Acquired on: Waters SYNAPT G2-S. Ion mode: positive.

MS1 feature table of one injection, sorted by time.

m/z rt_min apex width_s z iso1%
203.179 6.66 7.5e3 21 - -
215.105 6.66 7.4e3 21 - -
275.161 6.66 6.9e3 29 - -
339.176 6.66 6.4e3 26 - -
147.117 6.66 5.9e3 67 - -
295.150 6.74 1.2e5 16 - -
342.171 6.74 2.6e4 26 - -
204.086 6.74 1.7e4 16 - -
138.055 6.74 1.3e4 26 - -
595.344 6.74 1.1e4 16 - -
151.075 6.74 6.1e3 33 - -
358.257 6.80 1.2e6 12 1 18
355.261 6.80 5.7e5 17 1 23
373.272 6.80 1.2e5 17 1 23
561.338 6.80 5.8e4 17 - -
257.156 6.80 3.8e4 21 - -
229.125 6.80 3.8e4 17 - -
337.251 6.80 3.0e4 17 1 24
274.183 6.80 1.7e4 17 - -
169.103 6.80 1.5e4 17 - -
319.240 6.80 1.1e4 17 - -
391.282 6.80 1.0e4 17 - -
213.163 6.80 8.1e3 17 - -
241.194 6.80 6.6e3 17 - -
205.122 6.80 6.0e3 17 - -
518.293 6.86 6.1e4 16 - -
607.305 6.86 4.6e4 16 - -
591.310 6.86 4.4e4 16 1 31
453.170 6.86 4.2e4 21 - -
237.148 6.86 3.0e4 16 - -
161.132 6.86 1.5e4 16 - -
179.142 6.86 1.5e4 16 - -
382.257 6.86 1.3e4 24 - -
137.132 6.86 1.2e4 12 - -
358.281 6.86 1.2e4 21 - -
353.192 6.86 1.0e4 29 - -
531.291 6.86 1.0e4 29 - -
369.150 6.86 9.6e3 21 - -
391.207 6.86 6.0e3 38 - -
415.191 6.95 8.1e4 16 - -
